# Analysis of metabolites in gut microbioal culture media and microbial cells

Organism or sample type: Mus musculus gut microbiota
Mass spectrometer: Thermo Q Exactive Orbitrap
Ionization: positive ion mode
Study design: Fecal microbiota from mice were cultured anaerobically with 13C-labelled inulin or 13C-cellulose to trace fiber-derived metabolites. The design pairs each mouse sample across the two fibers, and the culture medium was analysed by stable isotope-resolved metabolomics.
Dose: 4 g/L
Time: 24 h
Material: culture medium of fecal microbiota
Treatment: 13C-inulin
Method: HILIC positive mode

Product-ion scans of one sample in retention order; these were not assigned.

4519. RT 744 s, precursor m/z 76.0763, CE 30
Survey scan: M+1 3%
dominant, above 70% of base peak at m/z 58.0660.
major, 30-70% at m/z 74.0971.
trace, below 10% at m/z 59.0694,76.0763.

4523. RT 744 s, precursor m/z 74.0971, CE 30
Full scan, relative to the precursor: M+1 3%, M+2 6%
dominant, above 70% of base peak at m/z 74.0971.
major, 30-70% at m/z 72.0815.
trace, below 10% at m/z 55.0551.

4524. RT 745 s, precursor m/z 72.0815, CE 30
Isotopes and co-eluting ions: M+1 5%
dominant, above 70% of base peak at m/z 72.0814.
trace, below 10% at m/z 55.0551,57.0581,70.0658.

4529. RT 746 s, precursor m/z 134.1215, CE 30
dominant, above 70% of base peak at m/z 116.0981.
major, 30-70% at m/z 72.0814.
minor, 10-30% at m/z 74.0517.
trace, below 10% at m/z 73.0848,115.0949,117.1015,118.1049.

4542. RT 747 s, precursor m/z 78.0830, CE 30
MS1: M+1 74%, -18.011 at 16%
dominant, above 70% of base peak at m/z 58.0660.
major, 30-70% at m/z 60.0726.
minor, 10-30% at m/z 61.0760,76.0948.
trace, below 10% at m/z 53.0031,59.0693,76.0763,78.0830.

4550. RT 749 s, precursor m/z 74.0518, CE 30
dominant, above 70% of base peak at m/z 72.0815.
trace, below 10% at m/z 55.0551.

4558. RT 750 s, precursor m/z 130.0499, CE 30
dominant, above 70% of base peak at m/z 114.0914.
major, 30-70% at m/z 72.0814.
minor, 10-30% at m/z 72.0450.

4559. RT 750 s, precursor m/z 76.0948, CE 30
dominant, above 70% of base peak at m/z 58.0660.
major, 30-70% at m/z 74.0971.
minor, 10-30% at m/z 76.0948.
trace, below 10% at m/z 59.0500,59.0694.

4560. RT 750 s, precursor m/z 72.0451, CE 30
dominant, above 70% of base peak at m/z 55.0551.
minor, 10-30% at m/z 57.0582,70.0659.

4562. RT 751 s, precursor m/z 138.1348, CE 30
dominant, above 70% of base peak at m/z 120.1115.
major, 30-70% at m/z 76.0948.
minor, 10-30% at m/z 75.0551.
trace, below 10% at m/z 75.0914,119.1082,136.1345.

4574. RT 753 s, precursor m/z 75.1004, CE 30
dominant, above 70% of base peak at m/z 58.0660.
trace, below 10% at m/z 59.0499,73.0848,75.1004.

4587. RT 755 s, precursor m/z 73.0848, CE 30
dominant, above 70% of base peak at m/z 73.0848.
major, 30-70% at m/z 55.0551.
minor, 10-30% at m/z 57.0582.

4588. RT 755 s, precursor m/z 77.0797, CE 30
dominant, above 70% of base peak at m/z 58.0660.
minor, 10-30% at m/z 60.0726.
trace, below 10% at m/z 59.0500,59.0694,75.0915,75.1004.

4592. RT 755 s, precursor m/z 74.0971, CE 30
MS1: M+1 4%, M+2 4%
dominant, above 70% of base peak at m/z 74.0971.
major, 30-70% at m/z 72.0815.
trace, below 10% at m/z 55.0551.

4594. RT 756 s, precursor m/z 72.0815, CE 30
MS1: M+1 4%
dominant, above 70% of base peak at m/z 72.0814.
trace, below 10% at m/z 55.0551,57.0581,70.0658.

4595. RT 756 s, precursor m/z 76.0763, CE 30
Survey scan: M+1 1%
dominant, above 70% of base peak at m/z 58.0659,74.0970.
trace, below 10% at m/z 59.0694,76.0763.

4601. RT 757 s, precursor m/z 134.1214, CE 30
dominant, above 70% of base peak at m/z 116.0981.
major, 30-70% at m/z 72.0814.
minor, 10-30% at m/z 74.0517.
trace, below 10% at m/z 73.0847,115.0948,117.1014,118.1049.

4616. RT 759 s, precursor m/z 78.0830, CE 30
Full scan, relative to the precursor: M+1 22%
dominant, above 70% of base peak at m/z 58.0660.
major, 30-70% at m/z 76.0948.
minor, 10-30% at m/z 60.0726,61.0760.
trace, below 10% at m/z 53.0031,59.0694,63.9985,76.0763,78.0830.

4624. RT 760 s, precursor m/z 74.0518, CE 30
dominant, above 70% of base peak at m/z 72.0814.
trace, below 10% at m/z 55.0551.

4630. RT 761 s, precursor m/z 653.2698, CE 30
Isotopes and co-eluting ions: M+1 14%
dominant, above 70% of base peak at m/z 133.1245.
minor, 10-30% at m/z 116.0981,131.1178.
trace, below 10% at m/z 72.0814,114.0915,115.0948,132.1211,134.1279,146.0268,217.0638,245.0586,259.0919.

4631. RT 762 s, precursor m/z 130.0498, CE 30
dominant, above 70% of base peak at m/z 114.0914.
major, 30-70% at m/z 72.0814.
minor, 10-30% at m/z 72.0451.

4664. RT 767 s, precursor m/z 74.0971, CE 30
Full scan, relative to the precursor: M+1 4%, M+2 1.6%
dominant, above 70% of base peak at m/z 74.0971.
minor, 10-30% at m/z 72.0815.
trace, below 10% at m/z 55.0551.

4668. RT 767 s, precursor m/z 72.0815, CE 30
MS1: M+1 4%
dominant, above 70% of base peak at m/z 72.0815.
minor, 10-30% at m/z 55.0551.
trace, below 10% at m/z 56.0503,56.0584,57.0581,70.0658.

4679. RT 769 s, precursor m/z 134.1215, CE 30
dominant, above 70% of base peak at m/z 116.0982.
major, 30-70% at m/z 72.0815.
minor, 10-30% at m/z 74.0518.
trace, below 10% at m/z 73.0848,115.0948,117.1015,118.1050.

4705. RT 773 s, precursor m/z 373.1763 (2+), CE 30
dominant, above 70% of base peak at m/z 146.0268,212.0947.
major, 30-70% at m/z 70.0295,84.0448,84.0812,102.0552,129.1023,130.0497,134.0446,148.0602,217.0638,221.9883,290.6448,299.6501,308.6549,355.1724,483.2656.
minor, 10-30% at m/z 74.0970,86.0969,88.0397,102.0454,122.0269,132.0114,211.1292,217.0815,224.1323,227.0659,233.1315,245.0585,245.0767,250.0473,263.0867,270.1262,327.1767,373.1767,598.2927.

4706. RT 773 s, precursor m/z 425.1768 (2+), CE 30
dominant, above 70% of base peak at m/z 84.0449,86.0969,134.0447,245.0764.
major, 30-70% at m/z 101.0712,212.0948,217.0817.
minor, 10-30% at m/z 74.0241,74.0607,88.0398,102.1279,116.0343,199.0712,203.1023,227.0659,231.0973,244.0925,340.1253,475.1665.
trace, below 10% at m/z 70.0293,102.0554,122.0272,129.0659,130.0499,135.0483,140.0700,144.0805,148.0602,181.0605,213.0980,214.0908,271.1651,328.1129,346.1239,358.1604,457.1554.

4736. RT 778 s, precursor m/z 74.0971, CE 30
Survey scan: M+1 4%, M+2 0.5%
dominant, above 70% of base peak at m/z 74.0971.
trace, below 10% at m/z 55.0551,72.0815.

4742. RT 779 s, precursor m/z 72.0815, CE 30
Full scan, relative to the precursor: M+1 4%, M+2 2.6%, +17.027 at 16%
dominant, above 70% of base peak at m/z 72.0814.
minor, 10-30% at m/z 55.0551.
trace, below 10% at m/z 53.0395,56.0503,56.0584,57.0581,70.0658.

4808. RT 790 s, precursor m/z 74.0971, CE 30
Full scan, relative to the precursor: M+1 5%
dominant, above 70% of base peak at m/z 74.0971.
trace, below 10% at m/z 55.0551,72.0815.

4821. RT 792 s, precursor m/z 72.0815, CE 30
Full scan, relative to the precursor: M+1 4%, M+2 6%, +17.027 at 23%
dominant, above 70% of base peak at m/z 72.0815.
major, 30-70% at m/z 55.0551.
trace, below 10% at m/z 53.0395,54.0347,56.0504,56.0585,57.0582,70.0659.

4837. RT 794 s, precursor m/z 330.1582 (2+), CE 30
dominant, above 70% of base peak at m/z 129.1022.
major, 30-70% at m/z 84.0813,266.9888,426.1726.
minor, 10-30% at m/z 106.0504,200.1307,249.1550,311.1458,312.9936,315.1748,354.1876.
trace, below 10% at m/z 60.0452,70.0658,72.0814,74.0792,74.0971,88.0398,92.5720,117.1037,130.1058,162.0965,195.0762,212.0946,222.9998,226.1191,244.1322,267.1658,267.9923,283.1505,286.6420,294.1193,294.1484,328.1722,380.1660,409.1468,427.1734.

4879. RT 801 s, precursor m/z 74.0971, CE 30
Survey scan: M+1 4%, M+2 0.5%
dominant, above 70% of base peak at m/z 74.0971.
trace, below 10% at m/z 55.0551,72.0815.

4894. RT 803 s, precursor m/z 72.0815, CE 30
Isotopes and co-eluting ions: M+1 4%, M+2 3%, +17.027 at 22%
dominant, above 70% of base peak at m/z 72.0814.
major, 30-70% at m/z 55.0551.
trace, below 10% at m/z 53.0394,56.0503,56.0584,57.0582,70.0658.

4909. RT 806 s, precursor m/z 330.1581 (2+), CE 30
dominant, above 70% of base peak at m/z 129.1022.
major, 30-70% at m/z 84.0813,266.9885,426.1718.
minor, 10-30% at m/z 88.0398,106.0502,200.1305,249.1554,286.6426,287.0124,312.9944,328.1727,354.1872,427.1756.
trace, below 10% at m/z 60.0452,70.0658,72.0815,74.0792,74.0971,92.5724,98.9846,130.0862,130.1065,147.1126,162.0969,178.0167,183.0199,212.0948,226.1186,231.1447,267.1655,268.6320,294.1194,311.1459,315.1742,380.1661.

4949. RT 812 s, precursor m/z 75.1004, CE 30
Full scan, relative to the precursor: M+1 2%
dominant, above 70% of base peak at m/z 75.1004.
major, 30-70% at m/z 58.0660.

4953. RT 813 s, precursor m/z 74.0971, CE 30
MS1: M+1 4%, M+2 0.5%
dominant, above 70% of base peak at m/z 74.0971.
trace, below 10% at m/z 55.0551,72.0815.

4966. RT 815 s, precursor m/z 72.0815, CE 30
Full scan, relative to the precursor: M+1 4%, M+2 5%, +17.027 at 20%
dominant, above 70% of base peak at m/z 72.0815.
minor, 10-30% at m/z 55.0551.
trace, below 10% at m/z 53.0395,56.0504,56.0585,57.0582,70.0659.

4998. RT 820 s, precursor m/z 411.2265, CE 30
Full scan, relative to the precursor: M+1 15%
dominant, above 70% of base peak at m/z 212.0948.
trace, below 10% at m/z 213.0985.

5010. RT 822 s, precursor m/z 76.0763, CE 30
dominant, above 70% of base peak at m/z 74.0971.
trace, below 10% at m/z 58.0660.

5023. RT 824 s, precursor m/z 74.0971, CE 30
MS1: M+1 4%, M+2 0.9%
dominant, above 70% of base peak at m/z 74.0971.
trace, below 10% at m/z 55.0551,72.0815.
